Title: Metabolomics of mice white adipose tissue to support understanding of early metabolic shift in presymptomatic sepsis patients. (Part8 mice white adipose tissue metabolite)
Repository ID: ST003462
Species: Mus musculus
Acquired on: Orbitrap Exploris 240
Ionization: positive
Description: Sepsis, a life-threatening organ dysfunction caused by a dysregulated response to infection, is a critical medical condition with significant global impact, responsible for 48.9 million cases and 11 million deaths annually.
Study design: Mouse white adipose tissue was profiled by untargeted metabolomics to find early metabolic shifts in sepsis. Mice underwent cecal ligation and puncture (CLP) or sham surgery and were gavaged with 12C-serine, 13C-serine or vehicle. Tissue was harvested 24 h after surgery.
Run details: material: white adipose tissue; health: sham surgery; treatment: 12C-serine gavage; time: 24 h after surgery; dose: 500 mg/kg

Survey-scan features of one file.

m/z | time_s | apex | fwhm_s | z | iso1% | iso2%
318.244 | 556 | 6.2e5 | 4 | - | - | -
460.294 | 557 | 3.7e6 | 4 | 1 | 24 | -
380.337 | 557 | 3.6e6 | 4 | 1 | 23 | -
487.231 | 557 | 1.3e6 | 4 | 1 | 22 | -
465.249 | 557 | 1.2e6 | 4 | 1 | 23 | -
191.179 | 557 | 8.5e5 | 4 | 1 | 14 | -
363.311 | 557 | 8.3e5 | 4 | 1 | 20 | -
251.201 | 558 | 4.0e6 | 4 | 1 | 19 | -
268.227 | 558 | 1.0e6 | 4 | 1 | 23 | -
373.306 | 559 | 6.1e5 | 4 | 1 | 23 | -
424.363 | 562 | 4.1e6 | 4 | 1 | 27 | 5
504.320 | 562 | 3.3e6 | 4 | 1 | 25 | -
427.267 | 565 | 2.7e6 | 7 | 1 | 22 | -
422.311 | 565 | 2.0e6 | 5 | 1 | 25 | -
341.305 | 565 | 9.4e5 | 11 | - | - | -
405.285 | 565 | 8.0e5 | 5 | 1 | 21 | -
381.298 | 566 | 4.6e6 | 12 | 1 | 22 | 3
468.389 | 566 | 4.5e6 | 4 | 1 | 26 | 4
548.346 | 566 | 1.6e6 | 4 | 1 | 30 | -
359.316 | 567 | 3.1e6 | 11 | - | - | -
371.327 | 567 | 1.0e6 | 4 | 1 | 26 | -
376.342 | 567 | 9.0e5 | 11 | 1 | 25 | -
675.419 | 568 | 7.1e5 | 6 | 2 | 71 | -
653.406 | 569 | 9.1e5 | 6 | 2 | 75 | -
512.416 | 570 | 2.6e6 | 4 | 1 | 30 | 6
592.373 | 570 | 1.2e6 | 4 | 1 | 35 | -
631.393 | 570 | 1.3e6 | 6 | 2 | 73 | -
609.380 | 571 | 1.6e6 | 5 | 2 | 70 | -
587.366 | 572 | 2.1e6 | 7 | 2 | 68 | -
258.243 | 572 | 1.0e6 | 5 | 1 | 18 | -
565.353 | 572 | 2.3e6 | 7 | 2 | 68 | -
247.227 | 573 | 3.1e6 | 4 | 1 | 15 | -
403.233 | 573 | 2.3e6 | 4 | 1 | 24 | -
556.442 | 573 | 1.3e6 | 4 | 1 | 31 | -
107.070 | 573 | 1.2e6 | 5 | - | - | -
636.399 | 573 | 9.9e5 | 4 | 1 | 34 | -
425.215 | 573 | 9.9e5 | 4 | 1 | 19 | -
329.159 | 573 | 9.4e5 | 4 | 1 | 17 | -
543.340 | 574 | 2.6e6 | 8 | 2 | 65 | -
521.327 | 574 | 2.4e6 | 9 | 2 | 61 | -
291.253 | 575 | 1.6e6 | 4 | 1 | 16 | -
396.332 | 575 | 6.8e5 | 4 | 1 | 22 | -
308.280 | 575 | 6.2e5 | 4 | - | - | -
499.314 | 576 | 2.2e6 | 9 | 2 | 56 | -
680.425 | 576 | 7.1e5 | 4 | 1 | 34 | -
335.279 | 576 | 6.5e5 | 4 | - | - | -
284.331 | 576 | 6.1e5 | 7 | 1 | 23 | -
477.301 | 576 | 2.0e6 | 9 | 2 | 47 | -
330.337 | 576 | 6.2e5 | 3 | - | - | -
325.199 | 577 | 1.7e6 | 4 | 1 | 16 | -
285.206 | 577 | 1.4e6 | 4 | 1 | 17 | -
455.288 | 577 | 1.1e6 | 8 | 2 | 49 | -
892.542 | 577 | 8.3e5 | 9 | 1 | 51 | 21
848.516 | 578 | 1.1e6 | 9 | 1 | 44 | 13
427.267 | 580 | 2.6e6 | 5 | 1 | 20 | -
804.489 | 580 | 1.3e6 | 9 | 1 | 45 | 15
422.311 | 580 | 1.2e6 | 5 | 1 | 25 | -
405.285 | 580 | 9.9e5 | 5 | 1 | 22 | -
760.463 | 580 | 1.4e6 | 9 | 1 | 44 | 14
287.222 | 581 | 1.9e7 | 7 | 1 | 18 | 2
245.175 | 581 | 6.1e6 | 4 | 1 | 14 | -
309.204 | 581 | 1.8e6 | 7 | 1 | 19 | -
217.143 | 581 | 1.8e6 | 4 | 1 | 10 | -
203.128 | 581 | 1.7e6 | 4 | 1 | 10 | -
716.437 | 581 | 1.2e6 | 9 | 1 | 42 | 13
185.117 | 581 | 1.2e6 | 5 | 1 | 10 | -
231.159 | 581 | 7.8e5 | 4 | - | - | -
87.080 | 582 | 2.8e7 | 19 | - | - | -
672.411 | 583 | 9.3e5 | 9 | 1 | 46 | 12
628.384 | 583 | 7.3e5 | 10 | 1 | 40 | -
199.169 | 584 | 2.2e7 | 4 | 1 | 12 | 1
111.117 | 584 | 1.1e7 | 4 | 1 | 8 | -
304.248 | 584 | 7.2e6 | 4 | 1 | 18 | 2
444.362 | 585 | 8.3e5 | 4 | 1 | 27 | -
101.096 | 590 | 5.3e6 | 6 | - | - | -
87.080 | 593 | 2.7e7 | 20 | - | - | -
73.065 | 593 | 6.6e6 | 7 | - | - | -
343.332 | 595 | 7.2e5 | 5 | 1 | 20 | -
73.065 | 596 | 6.4e6 | 12 | - | - | -
101.096 | 596 | 5.4e6 | 14 | - | - | -
463.131 | 599 | 1.2e6 | 3 | 1 | 40 | 23
97.076 | 601 | 1.2e6 | 343 | - | - | -
402.358 | 602 | 1.9e6 | 5 | 1 | 22 | -
520.340 | 603 | 1.0e6 | 4 | 1 | 27 | -
272.258 | 603 | 1.3e6 | 4 | 1 | 17 | -
87.080 | 607 | 2.7e7 | 13 | - | - | -
228.232 | 610 | 1.1e6 | 4 | 1 | 15 | -
101.096 | 610 | 5.3e6 | 4 | - | - | -
299.258 | 612 | 8.3e5 | 11 | 1 | 21 | -
261.242 | 616 | 6.7e5 | 4 | - | - | -
251.047 | 617 | 6.6e6 | 5 | 1 | 13 | -
363.172 | 617 | 8.0e5 | 5 | 1 | 22 | -
87.080 | 622 | 2.7e7 | 8 | - | - | -
471.236 | 628 | 6.5e5 | 5 | 1 | 20 | -
364.342 | 628 | 6.1e5 | 4 | 1 | 20 | -
87.080 | 632 | 2.7e7 | 6 | - | - | -
73.065 | 635 | 6.5e6 | 13 | - | - | -
488.325 | 636 | 1.0e6 | 5 | 1 | 26 | -
408.368 | 637 | 6.9e5 | 5 | 1 | 27 | -
325.235 | 639 | 2.6e6 | 5 | 1 | 18 | -
303.253 | 639 | 1.3e6 | 5 | 1 | 16 | -
285.242 | 639 | 1.1e6 | 5 | 1 | 18 | -
172.133 | 639 | 7.8e5 | 7 | 1 | 11 | -
452.395 | 643 | 8.7e5 | 5 | 1 | 27 | -
532.351 | 644 | 8.8e5 | 5 | 1 | 25 | -
73.065 | 645 | 6.2e6 | 6 | - | - | -
639.398 | 649 | 6.7e5 | 5 | 2 | 66 | -
496.421 | 651 | 9.7e5 | 5 | 1 | 25 | -
617.385 | 651 | 7.3e5 | 6 | 2 | 79 | -
595.372 | 653 | 9.0e5 | 5 | 2 | 79 | -
677.335 | 655 | 1.4e6 | 116 | - | - | -
573.359 | 655 | 9.8e5 | 6 | 2 | 64 | -
87.080 | 657 | 2.5e7 | 4 | - | - | -
551.345 | 657 | 1.0e6 | 5 | 2 | 69 | -
529.332 | 659 | 8.6e5 | 6 | 2 | 79 | -
101.096 | 660 | 5.4e6 | 105 | - | - | -
698.264 | 660 | 9.2e5 | 116 | - | - | -
87.080 | 661 | 2.7e7 | 9 | - | - | -
73.065 | 661 | 6.5e6 | 13 | - | - | -
682.290 | 661 | 2.1e6 | 120 | 1 | 31 | -
507.319 | 662 | 6.5e5 | 6 | 2 | 62 | -
253.214 | 662 | 6.4e5 | 5 | 1 | 14 | -
660.308 | 664 | 8.4e5 | 110 | - | - | -
600.468 | 666 | 6.7e5 | 5 | 1 | 35 | -
391.284 | 667 | 3.0e6 | 12 | 1 | 27 | 4
413.266 | 667 | 9.4e5 | 13 | - | - | -
556.442 | 667 | 8.4e5 | 5 | 1 | 33 | -
512.416 | 669 | 1.0e6 | 5 | 1 | 31 | -
468.389 | 671 | 1.2e6 | 5 | 1 | 28 | -
275.258 | 672 | 2.3e6 | 5 | 1 | 17 | -
87.080 | 672 | 2.7e7 | 18 | - | - | -
654.332 | 672 | 1.8e6 | 5 | 1 | 35 | 8
424.363 | 672 | 1.2e6 | 5 | 1 | 36 | 7
380.337 | 673 | 9.2e5 | 5 | 1 | 23 | -
319.284 | 674 | 9.9e5 | 5 | 1 | 20 | -
336.311 | 674 | 6.2e5 | 5 | 1 | 21 | -
614.484 | 691 | 6.5e5 | 8 | 1 | 36 | -
87.080 | 693 | 2.7e7 | 14 | - | - | -
570.458 | 694 | 7.7e5 | 9 | 1 | 34 | -
526.431 | 695 | 8.3e5 | 9 | 1 | 30 | -
72.081 | 697 | 4.9e6 | 162 | - | - | -
482.405 | 699 | 7.4e5 | 9 | 1 | 33 | -
87.080 | 702 | 2.7e7 | 20 | - | - | -
371.316 | 705 | 1.2e6 | 13 | 1 | 25 | -
430.389 | 710 | 7.1e5 | 6 | 1 | 29 | -
614.484 | 710 | 6.3e5 | 8 | 1 | 38 | -
482.405 | 716 | 6.8e5 | 8 | - | - | -
87.080 | 722 | 2.6e7 | 6 | - | - | -
73.065 | 731 | 5.9e6 | 6 | - | - | -
256.263 | 731 | 4.2e6 | 6 | 1 | 16 | 1
278.245 | 731 | 8.8e5 | 5 | 1 | 15 | -
87.080 | 732 | 2.6e7 | 11 | - | - | -
73.065 | 733 | 6.3e6 | 10 | - | - | -
87.080 | 744 | 2.6e7 | 10 | - | - | -
353.266 | 745 | 1.0e6 | 7 | 1 | 20 | -
132.958 | 748 | 2.0e6 | 25 | 1 | 3 | -
87.080 | 749 | 2.6e7 | 7 | - | - | -
73.065 | 752 | 6.0e6 | 4 | - | - | -
101.096 | 752 | 5.4e6 | 37 | - | - | -
87.080 | 754 | 2.6e7 | 4 | - | - | -
73.065 | 754 | 6.2e6 | 4 | - | - | -
132.958 | 756 | 2.0e6 | 6 | - | - | -
101.096 | 758 | 5.3e6 | 20 | - | - | -
132.958 | 758 | 1.9e6 | 3 | - | - | -
87.080 | 762 | 2.6e7 | 6 | - | - | -
87.080 | 771 | 2.6e7 | 6 | - | - | -
73.065 | 771 | 6.3e6 | 3 | - | - | -
282.279 | 776 | 1.1e6 | 7 | 1 | 19 | -
132.958 | 780 | 2.0e6 | 35 | - | - | -
72.081 | 781 | 4.6e6 | 20 | - | - | -
353.266 | 781 | 1.7e7 | 7 | 1 | 21 | 3
331.284 | 781 | 1.1e7 | 7 | 1 | 21 | 2
73.065 | 781 | 6.2e6 | 11 | - | - | -
313.274 | 781 | 5.4e6 | 6 | 1 | 20 | 2
348.311 | 781 | 2.2e6 | 6 | 1 | 21 | -
369.240 | 781 | 1.7e6 | 6 | 1 | 18 | -
683.543 | 781 | 6.5e5 | 4 | 1 | 42 | -
97.076 | 782 | 1.2e6 | 74 | - | - | -
87.080 | 783 | 2.7e7 | 5 | 1 | 0 | -
87.080 | 787 | 2.6e7 | 4 | - | - | -
73.065 | 793 | 6.6e6 | 13 | - | - | -
72.081 | 802 | 4.5e6 | 12 | - | - | -
87.080 | 804 | 2.7e7 | 6 | 1 | 0 | -
132.958 | 804 | 2.1e6 | 24 | - | - | -
73.065 | 808 | 6.3e6 | 5 | - | - | -
73.065 | 811 | 6.3e6 | 8 | - | - | -
87.080 | 813 | 2.5e7 | 5 | - | - | -
73.065 | 813 | 5.8e6 | 3 | - | - | -
87.080 | 816 | 2.6e7 | 4 | - | - | -
73.065 | 816 | 6.3e6 | 5 | - | - | -
87.080 | 829 | 2.7e7 | 7 | - | - | -
87.080 | 836 | 2.7e7 | 20 | - | - | -
101.096 | 836 | 5.4e6 | 74 | - | - | -
73.065 | 837 | 6.3e6 | 5 | - | - | -
73.065 | 838 | 5.6e6 | 4 | - | - | -
72.081 | 839 | 4.5e6 | 41 | - | - | -
132.958 | 839 | 2.1e6 | 30 | - | - | -
73.065 | 846 | 6.1e6 | 4 | - | - | -
72.081 | 856 | 4.4e6 | 11 | - | - | -
87.080 | 858 | 2.7e7 | 10 | - | - | -
101.096 | 858 | 5.3e6 | 11 | - | - | -
73.065 | 859 | 5.9e6 | 4 | - | - | -
87.080 | 862 | 2.6e7 | 11 | - | - | -
101.096 | 862 | 5.3e6 | 5 | - | - | -
73.065 | 863 | 6.1e6 | 5 | - | - | -
73.065 | 868 | 6.1e6 | 11 | - | - | -
72.081 | 875 | 4.7e6 | 17 | - | - | -
312.326 | 877 | 2.8e6 | 15 | 1 | 23 | 3
87.080 | 881 | 2.7e7 | 9 | - | - | -
73.065 | 881 | 6.3e6 | 8 | - | - | -
72.081 | 891 | 4.4e6 | 18 | - | - | -
87.080 | 894 | 2.6e7 | 11 | - | - | -
73.065 | 897 | 6.2e6 | 15 | - | - | -
